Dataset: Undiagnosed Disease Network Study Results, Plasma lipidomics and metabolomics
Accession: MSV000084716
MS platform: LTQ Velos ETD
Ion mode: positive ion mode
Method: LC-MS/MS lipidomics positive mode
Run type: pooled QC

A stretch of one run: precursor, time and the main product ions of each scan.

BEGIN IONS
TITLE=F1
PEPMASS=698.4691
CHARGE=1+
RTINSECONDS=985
518.572 4
555.336 4
611.319 100
638.379 14
639.385 35
640.203 4
680.518 13
681.475 11
END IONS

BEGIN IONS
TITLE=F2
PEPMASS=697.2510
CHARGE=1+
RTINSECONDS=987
246.033 5
280.240 6
401.256 5
505.592 6
516.553 21
517.587 32
519.614 11
534.544 22
535.513 4
565.320 5
567.389 12
585.407 6
638.440 100
639.412 7
640.321 5
678.614 6
679.546 11
680.513 14
END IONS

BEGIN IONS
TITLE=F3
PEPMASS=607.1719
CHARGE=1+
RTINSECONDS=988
147.065 5
149.045 19
163.060 100
181.071 16
207.032 7
221.084 10
225.043 16
237.079 56
241.037 4
281.051 30
297.045 4
299.061 20
311.098 23
341.017 6
355.070 3
359.029 3
385.117 4
END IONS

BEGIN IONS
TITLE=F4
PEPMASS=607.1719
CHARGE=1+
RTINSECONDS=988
132.961 6
149.034 5
163.003 77
180.962 5
207.052 4
237.029 100
281.021 5
311.083 84
355.025 3
385.068 75
429.035 3
END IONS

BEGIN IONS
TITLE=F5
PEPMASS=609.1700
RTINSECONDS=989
132.925 9
148.991 6
162.985 96
163.980 20
164.979 30
180.929 6
223.015 6
237.003 100
238.000 29
239.084 53
311.013 69
312.059 29
313.032 64
357.020 5
385.041 35
386.066 29
387.036 71
505.136 5
END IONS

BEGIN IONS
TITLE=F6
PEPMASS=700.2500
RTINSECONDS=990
183.926 23
237.130 40
311.314 21
357.250 32
556.585 25
566.738 74
568.525 25
577.125 90
586.325 37
614.930 33
640.579 74
641.454 50
642.532 40
653.509 21
654.537 39
663.742 14
665.406 18
682.344 100
END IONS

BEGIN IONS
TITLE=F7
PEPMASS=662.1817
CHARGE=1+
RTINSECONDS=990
152.007 1
165.057 1
237.079 7
238.080 5
239.076 14
240.077 7
241.072 5
242.075 1
307.218 1
662.182 100
END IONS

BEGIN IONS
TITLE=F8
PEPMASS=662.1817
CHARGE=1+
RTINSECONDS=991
239.105 8
240.083 3
611.388 3
612.279 10
613.129 100
END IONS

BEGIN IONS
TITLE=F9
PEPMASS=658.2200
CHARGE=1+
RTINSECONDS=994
163.060 7
237.079 100
238.080 29
239.076 39
311.098 6
313.095 4
END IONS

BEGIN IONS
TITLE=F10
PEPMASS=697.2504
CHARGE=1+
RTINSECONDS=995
246.273 9
254.152 10
322.175 13
507.364 8
516.485 41
517.623 6
534.411 27
569.341 11
579.368 20
581.280 13
607.137 12
609.418 11
638.444 100
639.882 7
667.062 6
679.545 9
680.308 18
683.676 8
END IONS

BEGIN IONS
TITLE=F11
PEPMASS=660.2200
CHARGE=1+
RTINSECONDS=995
163.060 6
165.057 4
237.079 95
238.080 53
239.076 100
240.077 23
241.072 13
312.100 3
313.096 8
314.097 3
315.090 4
END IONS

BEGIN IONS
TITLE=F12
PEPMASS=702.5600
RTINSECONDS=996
184.007 100
184.990 18
684.520 14
END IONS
